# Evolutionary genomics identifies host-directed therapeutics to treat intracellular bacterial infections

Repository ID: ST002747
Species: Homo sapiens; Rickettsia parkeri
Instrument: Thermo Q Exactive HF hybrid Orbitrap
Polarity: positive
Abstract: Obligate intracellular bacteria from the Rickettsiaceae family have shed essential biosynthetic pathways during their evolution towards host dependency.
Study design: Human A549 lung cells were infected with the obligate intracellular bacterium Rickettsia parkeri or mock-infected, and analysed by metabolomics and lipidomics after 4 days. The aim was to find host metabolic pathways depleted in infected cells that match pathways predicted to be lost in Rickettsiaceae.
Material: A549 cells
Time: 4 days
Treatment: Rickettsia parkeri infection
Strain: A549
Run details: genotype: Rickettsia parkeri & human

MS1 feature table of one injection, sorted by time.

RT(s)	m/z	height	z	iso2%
535	74.096	1.6e6	-	-
535	124.087	6.3e5	-	-
535	292.102	5.8e5	1	-
535	423.728	5.4e5	2	-
535	702.378	4.5e5	1	-
535	241.079	3.8e5	-	-
535	280.102	3.3e5	-	-
535	182.102	2.6e5	-	-
535	332.692	4.6e5	-	-
535	595.168	2.4e5	-	-
536	402.094	2.5e6	1	-
536	100.076	1.9e6	-	-
536	158.129	5.6e5	-	-
536	225.132	3.2e5	-	-
536	252.639	3.2e5	-	-
536	95.026	3.1e5	-	-
536	759.216	3.1e5	-	-
536	88.087	2.2e5	-	-
536	74.060	7.0e5	-	-
536	343.123	2.9e5	-	-
537	74.096	1.8e6	-	-
537	360.150	7.7e5	1	-
537	214.101	5.4e5	-	-
537	833.458	4.6e5	3	-
537	141.959	2.8e5	-	-
537	60.045	2.6e5	-	-
537	100.076	1.8e6	-	-
537	182.985	6.8e5	-	-
538	77.039	4.4e5	-	-
538	214.074	3.2e5	-	-
538	214.148	2.3e5	-	-
538	214.102	6.4e5	-	-
538	577.351	4.9e5	2	-
538	312.116	3.9e5	-	-
538	168.077	2.9e5	-	-
539	195.003	8.7e5	-	-
539	216.985	2.6e5	-	-
539	74.096	1.7e6	-	-
539	367.121	5.0e5	1	-
539	251.123	4.7e5	-	-
539	345.034	3.2e5	-	-
539	362.166	2.6e5	-	-
539	76.039	2.3e5	-	-
539	214.105	2.3e5	-	-
540	98.984	2.3e6	-	-
540	106.086	1.5e6	1	-
540	133.061	1.3e6	-	-
540	180.159	4.2e5	-	-
540	389.178	3.9e5	-	-
540	542.066	3.2e5	-	-
540	567.808	2.4e5	2	-
540	488.235	2.3e5	1	-
540	775.394	2.2e5	1	-
540	122.081	1.8e6	1	-
540	370.052	1.1e6	1	-
540	405.198	5.2e5	1	-
540	622.836	2.6e5	2	-
540	114.066	1.2e6	-	-
540	136.062	1.2e6	1	-
540	133.080	5.6e5	-	-
540	695.133	5.2e5	1	-
540	634.357	4.7e5	-	-
540	712.048	3.9e5	3	-
540	87.016	2.6e5	-	-
541	177.087	1.0e6	1	-
541	487.785	9.4e5	2	-
541	333.177	6.6e5	1	-
541	214.070	2.6e5	-	-
541	414.271	2.6e5	-	-
541	634.106	2.4e5	2	-
541	830.993	4.3e5	2	-
542	74.096	1.7e6	-	-
542	103.123	2.3e5	-	-
542	655.154	1.0e6	1	-
542	135.102	7.4e5	-	-
542	637.157	6.4e5	1	-
542	359.265	4.2e5	-	-
542	218.114	3.0e5	-	-
542	222.116	2.8e5	-	-
542	77.022	2.5e6	-	-
542	426.738	1.5e6	2	-
542	233.059	1.1e6	-	-
542	359.240	7.9e5	1	-
542	162.022	6.3e5	-	-
542	355.755	4.3e5	2	-
542	732.747	4.2e5	3	-
542	291.065	3.9e5	-	-
542	868.410	3.7e5	3	-
542	76.022	3.6e5	-	-
542	245.059	3.4e5	-	-
542	77.272	3.3e5	-	-
542	290.080	3.2e5	-	-
542	248.124	3.1e5	-	-
542	293.166	3.0e5	-	-
542	142.032	2.9e5	-	-
542	301.150	2.8e5	-	-
542	77.274	2.5e5	-	-
542	146.165	2.5e5	-	-
543	205.082	8.6e5	-	-
543	816.441	4.8e5	3	-
543	100.021	2.7e5	-	-
543	799.449	4.5e5	2	-
543	816.273	2.6e5	3	-
544	635.361	1.3e6	2	-
544	361.171	5.1e5	-	-
544	538.182	2.7e5	-	-
544	259.086	2.6e5	-	-
545	447.172	1.0e6	1	-
545	608.256	2.7e5	-	-
545	214.080	6.0e5	-	-
545	214.101	5.9e5	-	-
545	150.979	5.5e5	-	-
545	416.229	4.1e5	2	-
545	632.127	4.1e5	1	-
545	322.187	3.4e5	-	-
545	302.218	2.4e5	-	-
545	816.942	2.4e5	-	-
545	168.990	2.4e6	-	-
545	249.108	1.9e6	1	-
545	493.025	6.5e5	-	-
545	186.016	5.2e5	-	-
545	271.074	4.9e5	-	-
545	194.048	3.7e5	-	-
545	77.039	3.6e5	-	-
545	284.080	2.4e5	-	-
545	165.095	2.2e5	-	-
546	503.273	1.9e6	2	-
546	61.040	7.6e5	-	-
546	198.089	6.4e5	-	-
546	347.025	4.5e5	-	-
546	342.070	1.3e6	-	-
546	628.824	8.9e5	2	-
546	114.091	8.4e5	-	-
546	97.028	8.2e5	-	-
546	196.074	4.3e5	-	-
547	279.168	2.0e6	2	-
547	156.042	2.3e6	-	-
547	184.777	1.7e6	-	-
547	183.373	1.6e6	-	-
547	414.092	1.1e6	-	-
547	231.026	8.8e5	-	-
547	304.032	7.4e5	-	-
547	104.107	7.1e5	-	-
547	440.046	3.8e5	-	-
547	389.250	2.7e5	-	-
547	71.073	2.5e5	-	-
547	249.054	1.8e6	-	-
547	542.330	7.0e5	-	-
547	248.053	5.9e5	-	-
547	423.020	5.4e5	-	-
547	80.974	3.1e5	-	-
547	463.748	3.0e5	-	-
547	282.050	3.0e5	-	-
547	100.112	2.4e5	-	-
548	294.181	9.6e5	-	-
548	269.161	2.8e5	-	-
548	116.011	2.0e6	-	-
548	279.175	1.1e6	-	-
548	557.341	1.0e6	-	-
548	218.113	9.0e5	-	-
548	294.938	6.3e5	-	-
548	133.061	5.9e5	-	-
548	409.941	5.0e5	-	-
549	88.039	1.7e6	-	-
549	313.684	9.6e5	2	-
549	177.087	4.7e5	-	-
549	507.918	4.4e5	-	-
549	605.895	3.2e5	-	-
549	140.011	1.4e6	-	-
549	205.082	1.0e6	-	-
549	392.915	6.7e5	-	-
549	345.224	5.1e5	-	-
549	428.036	5.0e5	-	-
549	122.081	2.9e5	-	-
549	90.091	2.9e5	-	-
549	116.034	1.1e6	-	-
549	288.228	6.5e5	-	-
549	252.108	6.0e5	-	-
549	74.024	5.9e5	-	-
549	204.147	5.8e5	-	-
549	692.131	5.1e5	-	-
549	691.879	3.7e5	-	-
549	317.218	3.1e5	-	-
550	691.628	3.1e5	-	-
550	331.234	2.9e5	-	-
550	214.032	2.7e5	-	-
551	100.076	1.9e6	-	-
551	406.232	8.5e5	2	-
551	311.964	4.4e5	-	-
551	199.132	4.4e5	-	-
551	454.182	3.3e5	-	-
551	645.392	2.4e5	-	-
551	375.223	5.4e5	-	-
551	186.124	3.5e5	-	-
551	187.071	2.6e5	-	-
551	214.647	2.4e5	-	-
551	189.173	2.3e5	-	-
552	207.097	1.0e6	-	-
552	347.229	3.6e5	-	-
552	323.200	1.1e6	2	-
